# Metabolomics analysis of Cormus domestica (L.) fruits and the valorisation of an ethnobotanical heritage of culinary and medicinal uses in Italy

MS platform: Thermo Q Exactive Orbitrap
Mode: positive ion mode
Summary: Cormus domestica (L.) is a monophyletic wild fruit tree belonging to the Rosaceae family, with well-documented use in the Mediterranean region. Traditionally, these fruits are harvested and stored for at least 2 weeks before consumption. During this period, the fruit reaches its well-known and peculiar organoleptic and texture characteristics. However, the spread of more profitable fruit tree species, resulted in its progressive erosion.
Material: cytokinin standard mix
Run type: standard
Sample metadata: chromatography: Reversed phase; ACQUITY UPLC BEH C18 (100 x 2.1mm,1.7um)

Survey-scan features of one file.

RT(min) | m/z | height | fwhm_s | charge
12.88 | 175.058 | 3.4e5 | 16 | -
12.88 | 606.473 | 2.9e5 | 6 | -
12.89 | 152.046 | 6.1e5 | 72 | -
12.89 | 120.020 | 4.8e5 | 57 | -
12.89 | 313.957 | 3.4e5 | 4 | -
12.89 | 257.136 | 3.1e5 | 5 | -
12.89 | 164.929 | 2.9e5 | 2 | -
12.89 | 152.969 | 2.8e5 | 7 | -
12.89 | 149.023 | 1.4e6 | 2 | -
12.89 | 141.088 | 1.0e6 | 110 | -
12.89 | 269.136 | 5.3e5 | 121 | -
12.89 | 153.052 | 3.7e5 | 15 | -
12.90 | 201.109 | 2.5e6 | 107 | -
12.90 | 74.097 | 4.1e5 | 48 | -
12.90 | 172.102 | 3.6e5 | 5 | -
12.90 | 115.075 | 3.7e5 | 16 | -
12.90 | 250.992 | 3.2e5 | 4 | -
12.92 | 158.096 | 3.3e5 | 6 | -
12.92 | 218.920 | 3.2e5 | 4 | -
12.92 | 172.988 | 6.8e5 | 4 | -
12.93 | 213.109 | 6.8e5 | 70 | -
12.93 | 239.089 | 4.8e5 | 61 | -
12.93 | 334.915 | 3.3e5 | 3 | -
12.93 | 241.141 | 1.3e6 | 125 | -
12.93 | 245.115 | 8.2e5 | 127 | -
12.93 | 139.073 | 7.1e5 | 52 | -
12.93 | 191.031 | 5.9e5 | 109 | -
12.93 | 367.245 | 3.7e5 | 4 | -
12.93 | 203.043 | 3.0e5 | 3 | -
12.93 | 413.302 | 3.0e5 | 3 | -
12.93 | 337.198 | 2.8e5 | 8 | -
12.94 | 169.047 | 6.2e5 | 98 | -
12.94 | 379.281 | 5.2e5 | 63 | -
12.94 | 430.243 | 3.2e5 | 3 | -
12.94 | 322.951 | 2.9e5 | 3 | -
12.94 | 305.157 | 8.9e5 | 127 | -
12.94 | 362.241 | 3.5e5 | 8 | -
12.94 | 338.166 | 3.2e5 | 9 | -
12.95 | 138.066 | 4.4e5 | 53 | -
12.96 | 315.887 | 4.4e5 | 76 | -
12.96 | 554.854 | 5.5e5 | 13 | -
12.96 | 221.938 | 4.0e5 | 15 | -
12.96 | 333.048 | 4.0e5 | 4 | -
12.96 | 517.370 | 3.1e5 | 6 | -
12.96 | 381.297 | 2.9e5 | 6 | -
12.97 | 246.898 | 1.9e6 | 105 | -
12.97 | 242.925 | 7.4e5 | 59 | -
12.97 | 170.957 | 6.8e5 | 48 | -
12.97 | 136.969 | 4.8e5 | 59 | -
12.97 | 622.842 | 3.9e5 | 35 | -
12.97 | 372.319 | 3.6e5 | 5 | -
12.97 | 393.209 | 3.1e5 | 2 | -
12.97 | 690.829 | 3.0e5 | 2 | -
12.97 | 87.083 | 4.2e5 | 4 | -
12.97 | 132.102 | 3.3e5 | 5 | -
12.98 | 149.006 | 1.4e6 | 56 | -
12.98 | 199.058 | 3.6e5 | 7 | -
12.99 | 128.070 | 3.9e5 | 3 | -
12.99 | 217.143 | 3.1e5 | 2 | -
12.99 | 145.954 | 1.1e6 | 42 | -
12.99 | 203.060 | 4.6e5 | 8 | -
13.00 | 200.134 | 1.1e6 | 65 | -
13.00 | 442.846 | 9.0e5 | 12 | -
13.00 | 486.867 | 8.4e5 | 12 | -
13.00 | 193.055 | 5.8e5 | 53 | -
13.00 | 183.099 | 5.3e5 | 63 | -
13.00 | 121.053 | 4.7e5 | 37 | -
13.00 | 167.067 | 3.8e5 | 8 | -
13.00 | 211.144 | 3.3e5 | 5 | -
13.00 | 174.185 | 3.5e5 | 5 | -
13.01 | 262.992 | 6.0e5 | 8 | -
13.01 | 120.056 | 4.2e5 | 33 | -
13.01 | 418.879 | 1.2e6 | 11 | -
13.01 | 145.954 | 1.2e6 | 1 | -
13.01 | 510.833 | 5.1e5 | 39 | -
13.01 | 252.961 | 4.8e5 | 49 | -
13.01 | 146.081 | 4.7e5 | 8 | -
13.01 | 158.087 | 3.7e5 | 36 | -
13.02 | 350.892 | 1.9e6 | 9 | -
13.02 | 113.107 | 4.7e5 | 93 | -
13.03 | 282.905 | 2.4e6 | 9 | -
13.03 | 166.061 | 2.0e6 | 86 | -
13.03 | 376.855 | 8.9e5 | 10 | -
13.03 | 591.495 | 6.5e5 | 3 | -
13.03 | 186.118 | 5.7e5 | 96 | -
13.03 | 376.901 | 5.1e5 | 3 | -
13.03 | 165.088 | 4.1e5 | 23 | -
13.03 | 73.013 | 4.0e5 | 15 | -
13.03 | 110.009 | 8.5e5 | 64 | -
13.03 | 297.167 | 4.6e5 | 119 | -
13.03 | 444.843 | 4.1e5 | 11 | -
13.03 | 311.183 | 3.8e5 | 12 | -
13.03 | 191.982 | 3.5e5 | 3 | -
13.04 | 149.018 | 1.6e6 | 7 | -
13.04 | 151.081 | 1.4e6 | 57 | -
13.04 | 144.032 | 1.3e6 | 66 | -
13.04 | 464.373 | 7.4e5 | 28 | -
13.04 | 314.931 | 6.6e5 | 7 | -
13.04 | 147.050 | 4.8e5 | 7 | -
13.04 | 504.816 | 3.8e5 | 3 | -
13.04 | 278.970 | 2.1e6 | 9 | -
13.04 | 308.868 | 1.6e6 | 10 | -
13.04 | 374.859 | 1.3e6 | 10 | -
13.04 | 230.966 | 6.7e5 | 7 | -
13.04 | 264.954 | 6.2e5 | 7 | -
13.04 | 340.894 | 5.7e5 | 2 | -
13.04 | 196.014 | 4.3e5 | 4 | -
13.04 | 91.039 | 3.8e5 | 3 | -
13.04 | 419.315 | 3.7e5 | 6 | -
13.05 | 214.917 | 1.8e6 | 9 | -
13.05 | 209.033 | 1.1e6 | 12 | -
13.05 | 178.010 | 7.5e5 | 14 | -
13.05 | 430.243 | 7.1e5 | 12 | -
13.05 | 150.008 | 6.8e5 | 15 | -
13.05 | 167.013 | 5.5e5 | 4 | -
13.05 | 378.854 | 5.5e5 | 13 | -
13.05 | 135.992 | 4.8e5 | 5 | -
13.05 | 162.030 | 4.5e5 | 53 | -
13.05 | 436.829 | 4.4e5 | 4 | -
13.05 | 153.043 | 1.3e6 | 24 | -
13.05 | 107.037 | 7.3e5 | 57 | -
13.05 | 133.040 | 6.6e5 | 7 | -
13.05 | 139.063 | 5.8e5 | 33 | -
13.05 | 128.070 | 4.2e5 | 3 | -
13.05 | 232.928 | 3.9e5 | 3 | -
13.06 | 103.978 | 6.9e5 | 13 | -
13.06 | 129.959 | 6.5e5 | 13 | -
13.06 | 400.868 | 5.9e5 | 8 | -
13.06 | 149.972 | 5.7e5 | 8 | -
13.06 | 86.955 | 4.0e5 | 3 | -
13.06 | 248.897 | 1.2e6 | 112 | -
13.06 | 310.867 | 1.1e6 | 9 | -
13.06 | 338.897 | 7.0e5 | 14 | -
13.06 | 112.007 | 6.5e5 | 14 | -
13.06 | 140.946 | 4.3e5 | 2 | -
13.07 | 170.978 | 1.1e6 | 16 | -
13.07 | 106.964 | 6.7e5 | 15 | -
13.07 | 163.027 | 1.4e6 | 18 | -
13.07 | 190.038 | 1.3e6 | 9 | -
13.07 | 210.936 | 9.3e5 | 11 | -
13.07 | 136.000 | 9.0e5 | 14 | -
13.07 | 217.074 | 6.6e5 | 14 | -
13.08 | 199.011 | 2.5e6 | 15 | -
13.08 | 259.066 | 2.1e6 | 19 | -
13.08 | 235.085 | 1.4e6 | 12 | -
13.08 | 159.016 | 1.1e6 | 14 | -
13.08 | 303.940 | 8.5e5 | 8 | -
13.08 | 84.081 | 6.7e5 | 19 | -
13.08 | 194.117 | 6.7e5 | 6 | -
13.08 | 253.104 | 5.0e5 | 111 | -
13.08 | 211.144 | 4.9e5 | 2 | -
13.08 | 217.047 | 4.6e5 | 115 | -
13.08 | 115.075 | 4.2e5 | 4 | -
13.08 | 107.001 | 3.9e5 | 3 | -
13.08 | 88.952 | 1.3e6 | 13 | -
13.08 | 203.058 | 1.3e6 | 12 | -
13.08 | 159.990 | 1.1e6 | 14 | -
13.08 | 290.918 | 8.2e5 | 9 | -
13.08 | 127.123 | 7.0e5 | 100 | -
13.08 | 219.054 | 6.1e5 | 6 | -
13.08 | 171.033 | 5.8e5 | 10 | -
13.08 | 206.988 | 5.1e5 | 3 | -
13.09 | 314.885 | 2.1e6 | 107 | -
13.09 | 143.997 | 1.8e6 | 13 | -
13.09 | 409.271 | 1.7e6 | 13 | -
13.09 | 127.964 | 1.7e6 | 14 | -
13.09 | 242.880 | 1.5e6 | 8 | -
13.09 | 300.869 | 1.4e6 | 9 | -
13.09 | 617.511 | 1.3e6 | 3 | 1
13.09 | 178.910 | 1.2e6 | 12 | -
13.09 | 109.959 | 1.1e6 | 12 | -
13.09 | 201.006 | 9.7e5 | 12 | -
13.09 | 462.792 | 9.4e5 | 5 | -
13.09 | 424.834 | 9.2e5 | 8 | -
13.09 | 124.976 | 7.6e5 | 15 | -
13.09 | 212.935 | 7.0e5 | 8 | -
13.09 | 139.988 | 6.4e5 | 7 | -
13.09 | 164.001 | 5.7e5 | 14 | -
13.09 | 416.373 | 5.6e5 | 9 | -
13.09 | 161.986 | 5.6e5 | 10 | -
13.09 | 260.890 | 5.1e5 | 3 | -
13.09 | 366.859 | 5.1e5 | 7 | -
13.09 | 388.841 | 4.1e5 | 2 | -
13.09 | 105.963 | 2.4e6 | 12 | -
13.09 | 176.913 | 2.1e6 | 14 | -
13.09 | 118.982 | 2.1e6 | 13 | -
13.09 | 191.022 | 1.8e6 | 15 | -
13.09 | 450.357 | 1.8e6 | 68 | -
13.09 | 907.772 | 1.4e6 | 10 | -
13.09 | 117.982 | 1.4e6 | 23 | -
13.09 | 426.831 | 1.1e6 | 8 | -
13.09 | 428.829 | 1.0e6 | 8 | -
13.09 | 141.138 | 9.8e5 | 105 | -
13.09 | 152.008 | 9.8e5 | 8 | -
13.09 | 223.049 | 8.9e5 | 12 | -
13.09 | 157.002 | 8.5e5 | 15 | -
13.09 | 95.954 | 7.5e5 | 11 | -
13.09 | 258.891 | 7.0e5 | 9 | -
13.09 | 460.795 | 6.8e5 | 8 | -
13.09 | 292.916 | 6.6e5 | 9 | -
13.09 | 131.995 | 5.0e5 | 13 | -
13.09 | 168.026 | 4.5e5 | 6 | -
13.09 | 333.048 | 4.3e5 | 3 | -
13.09 | 361.235 | 4.3e5 | 4 | -
13.10 | 123.983 | 2.0e6 | 15 | -
13.10 | 145.954 | 2.0e6 | 14 | -
13.10 | 136.954 | 1.8e6 | 14 | -
13.10 | 279.911 | 1.2e6 | 8 | -
13.10 | 256.894 | 1.1e6 | 10 | -
13.10 | 327.178 | 9.7e5 | 128 | -
13.10 | 279.093 | 7.6e5 | 128 | -
13.10 | 136.036 | 7.5e5 | 15 | -
13.10 | 98.961 | 7.2e5 | 14 | -
13.10 | 205.086 | 6.9e5 | 15 | -
13.10 | 318.856 | 5.8e5 | 7 | -
13.10 | 285.167 | 5.3e5 | 66 | -
13.10 | 223.130 | 5.2e5 | 2 | -
13.10 | 256.930 | 5.2e5 | 11 | -
13.10 | 207.002 | 2.5e6 | 12 | -
13.10 | 118.990 | 2.3e6 | 15 | -
13.10 | 329.901 | 2.2e6 | 10 | -
13.10 | 172.987 | 1.9e6 | 9 | -
13.10 | 162.005 | 1.6e6 | 15 | -
13.10 | 176.980 | 1.6e6 | 11 | -
13.10 | 167.963 | 1.4e6 | 11 | -
13.10 | 286.959 | 1.3e6 | 11 | -
13.10 | 190.989 | 1.2e6 | 11 | -
13.10 | 195.017 | 1.0e6 | 12 | -
13.10 | 464.791 | 8.2e5 | 8 | -
13.10 | 89.961 | 7.9e5 | 15 | -
13.10 | 333.897 | 7.7e5 | 10 | -
13.10 | 185.031 | 7.1e5 | 14 | -
13.10 | 85.963 | 6.8e5 | 15 | -
13.10 | 341.896 | 6.2e5 | 4 | -
13.10 | 316.859 | 6.0e5 | 6 | -
13.10 | 390.813 | 5.9e5 | 6 | -
13.10 | 321.907 | 5.7e5 | 6 | -
13.10 | 104.010 | 5.1e5 | 8 | -
13.11 | 298.872 | 2.5e6 | 10 | -
13.11 | 273.908 | 1.9e6 | 9 | -
13.11 | 172.971 | 1.8e6 | 10 | -
13.11 | 337.900 | 1.3e6 | 9 | 3
13.11 | 110.923 | 1.2e6 | 11 | -
13.11 | 335.903 | 9.7e5 | 10 | -
13.11 | 364.861 | 8.2e5 | 9 | -
13.11 | 140.946 | 7.6e5 | 6 | -
13.11 | 176.966 | 6.7e5 | 2 | -
13.11 | 362.864 | 6.6e5 | 7 | -
13.11 | 297.875 | 6.1e5 | 6 | -
13.11 | 132.983 | 2.2e6 | 16 | -
13.11 | 128.989 | 2.1e6 | 12 | -
13.11 | 172.972 | 1.7e6 | 2 | -
13.11 | 179.978 | 1.3e6 | 14 | -
13.11 | 182.041 | 1.1e6 | 15 | -
13.11 | 297.049 | 1.0e6 | 14 | -
13.11 | 138.989 | 9.1e5 | 14 | -
13.11 | 124.972 | 8.8e5 | 17 | -
13.11 | 311.937 | 7.7e5 | 6 | -
13.11 | 327.907 | 7.5e5 | 9 | -
13.11 | 254.933 | 6.5e5 | 13 | -
13.11 | 193.008 | 5.8e5 | 7 | -
13.11 | 269.136 | 5.6e5 | 3 | -
13.11 | 174.988 | 5.5e5 | 4 | -
13.11 | 136.004 | 5.4e5 | 17 | -
13.11 | 194.980 | 4.8e5 | 2 | -
13.11 | 317.912 | 4.7e5 | 4 | -
13.11 | 307.873 | 4.3e5 | 7 | -
13.12 | 152.951 | 1.8e6 | 12 | -
13.12 | 174.967 | 1.1e6 | 7 | -
13.12 | 339.898 | 9.6e5 | 9 | -
13.12 | 176.023 | 9.4e5 | 11 | -
13.12 | 247.012 | 8.8e5 | 11 | -
13.12 | 392.810 | 7.9e5 | 7 | -
13.12 | 140.961 | 7.5e5 | 20 | -
13.12 | 116.948 | 6.4e5 | 13 | -
13.12 | 171.074 | 4.9e5 | 71 | -
13.12 | 210.007 | 4.7e5 | 8 | -
13.12 | 303.877 | 4.6e5 | 2 | -
13.12 | 141.956 | 2.1e6 | 11 | -
13.12 | 262.916 | 2.0e6 | 11 | -
13.12 | 209.000 | 1.7e6 | 12 | -
13.12 | 118.964 | 1.6e6 | 15 | -
13.12 | 208.940 | 1.3e6 | 12 | -
13.12 | 182.982 | 1.3e6 | 12 | -
13.12 | 146.948 | 1.3e6 | 11 | -
13.12 | 208.011 | 1.2e6 | 12 | -
13.12 | 186.994 | 1.2e6 | 12 | -
13.12 | 131.001 | 1.2e6 | 13 | -
13.12 | 188.991 | 8.0e5 | 11 | -
13.12 | 142.957 | 6.6e5 | 9 | -
13.12 | 152.969 | 6.0e5 | 15 | -
13.12 | 394.807 | 5.7e5 | 5 | -
13.13 | 660.504 | 6.5e5 | 2 | -
13.13 | 324.217 | 6.0e5 | 32 | -
13.13 | 192.976 | 5.7e5 | 13 | -
13.13 | 184.995 | 5.6e5 | 12 | -
13.13 | 71.988 | 4.9e5 | 8 | -
13.13 | 419.315 | 4.1e5 | 6 | -
13.14 | 334.894 | 1.4e6 | 10 | -
13.14 | 152.008 | 9.9e5 | 4 | -
13.14 | 585.355 | 8.9e5 | 11 | -
13.14 | 160.953 | 6.6e5 | 21 | -
13.14 | 126.989 | 6.3e5 | 14 | -
13.14 | 318.909 | 2.1e6 | 9 | -
13.14 | 190.979 | 1.2e6 | 11 | -
13.14 | 149.020 | 9.0e5 | 3 | -
13.14 | 116.992 | 8.9e5 | 4 | -
13.14 | 290.878 | 8.8e5 | 10 | -
13.14 | 120.959 | 6.4e5 | 16 | -
13.14 | 164.929 | 6.1e5 | 15 | -
13.14 | 193.083 | 6.1e5 | 123 | -
13.14 | 148.974 | 6.0e5 | 13 | -
13.14 | 290.954 | 5.7e5 | 10 | -
13.15 | 429.240 | 2.5e6 | 12 | -
13.15 | 288.989 | 2.2e6 | 12 | -
13.15 | 149.018 | 1.9e6 | 7 | -
13.15 | 116.990 | 1.7e6 | 7 | -
13.15 | 317.115 | 1.6e6 | 12 | -
13.15 | 170.944 | 1.5e6 | 11 | -
13.15 | 659.500 | 1.3e6 | 3 | -
13.15 | 290.986 | 1.2e6 | 12 | -
13.15 | 186.981 | 1.0e6 | 16 | -
13.15 | 112.922 | 9.0e5 | 11 | -
13.15 | 146.974 | 7.5e5 | 29 | -
13.15 | 292.985 | 7.0e5 | 13 | -
13.15 | 265.179 | 6.5e5 | 11 | -
13.15 | 157.047 | 6.0e5 | 6 | -
13.15 | 123.003 | 5.2e5 | 7 | -
13.15 | 548.402 | 5.1e5 | 3 | -
13.15 | 133.002 | 4.7e5 | 4 | -
13.15 | 106.999 | 4.6e5 | 3 | -
13.15 | 173.961 | 4.0e5 | 3 | -
13.15 | 219.026 | 1.2e6 | 10 | -
13.15 | 923.744 | 1.2e6 | 9 | 1
13.15 | 288.956 | 9.2e5 | 13 | -
13.15 | 182.902 | 8.0e5 | 17 | -
13.15 | 76.047 | 6.3e5 | 29 | -
13.15 | 372.318 | 5.7e5 | 4 | -
13.15 | 217.143 | 5.5e5 | 13 | -
13.15 | 160.982 | 4.9e5 | 4 | -
13.15 | 171.959 | 4.8e5 | 10 | -
13.15 | 239.089 | 4.7e5 | 3 | -
13.15 | 100.076 | 4.2e5 | 2 | -
13.15 | 308.971 | 4.1e5 | 3 | -
13.16 | 320.905 | 1.1e6 | 10 | -
13.16 | 121.044 | 1.1e6 | 6 | -
13.16 | 288.879 | 1.1e6 | 10 | -
13.16 | 908.775 | 1.0e6 | 10 | -
13.16 | 322.905 | 9.8e5 | 9 | -
13.16 | 170.096 | 7.8e5 | 28 | -
13.16 | 169.960 | 7.7e5 | 11 | -
13.16 | 112.975 | 7.4e5 | 11 | -
13.16 | 281.907 | 6.6e5 | 11 | -
13.16 | 114.974 | 4.8e5 | 9 | -
13.16 | 286.883 | 2.0e6 | 9 | -
13.16 | 108.926 | 1.9e6 | 12 | -
13.16 | 146.003 | 7.9e5 | 11 | -
13.16 | 97.951 | 4.6e5 | 7 | -
13.17 | 204.969 | 2.5e6 | 12 | -
13.17 | 135.023 | 2.3e6 | 12 | -
13.17 | 174.988 | 7.0e5 | 3 | -
13.17 | 116.993 | 5.9e5 | 3 | -
13.17 | 231.047 | 4.1e5 | 15 | -
13.17 | 172.967 | 6.9e5 | 3 | -
13.18 | 102.091 | 1.1e6 | 56 | -
13.18 | 155.001 | 8.2e5 | 15 | -
13.18 | 249.185 | 5.9e5 | 22 | -
13.18 | 159.969 | 5.2e5 | 7 | -
13.18 | 174.968 | 9.6e5 | 8 | -
13.18 | 111.020 | 8.6e5 | 16 | -
13.18 | 137.953 | 5.5e5 | 4 | -
13.18 | 177.091 | 4.1e5 | 4 | -
13.19 | 110.978 | 1.2e6 | 11 | -
13.19 | 209.114 | 5.5e5 | 7 | -
13.19 | 186.977 | 5.5e5 | 3 | -
13.19 | 140.946 | 6.7e5 | 2 | -
13.19 | 241.068 | 5.6e5 | 5 | -
13.19 | 191.031 | 5.3e5 | 7 | -
13.19 | 174.185 | 4.2e5 | 4 | -
13.19 | 104.070 | 3.3e5 | 3 | -
13.20 | 116.981 | 1.6e6 | 3 | -
13.20 | 99.960 | 8.0e5 | 11 | -
13.20 | 142.957 | 6.3e5 | 3 | -
13.20 | 317.912 | 4.1e5 | 4 | -
13.20 | 303.940 | 3.7e5 | 3 | -
13.20 | 107.960 | 1.7e6 | 12 | -
13.20 | 139.988 | 3.9e5 | 4 | -
13.21 | 140.068 | 1.2e6 | 7 | -
13.21 | 161.961 | 8.1e5 | 13 | -
13.21 | 274.968 | 5.1e5 | 4 | -
13.21 | 133.973 | 3.8e5 | 3 | -
13.21 | 156.042 | 7.1e5 | 4 | -
13.21 | 144.954 | 4.4e5 | 3 | -
13.21 | 149.972 | 4.1e5 | 10 | -
13.21 | 136.036 | 3.7e5 | 3 | -
13.22 | 296.903 | 7.1e5 | 6 | -
13.22 | 164.990 | 5.2e5 | 10 | -
13.22 | 260.881 | 4.7e5 | 4 | -
13.22 | 106.999 | 4.2e5 | 2 | -
13.22 | 196.014 | 3.2e5 | 2 | -
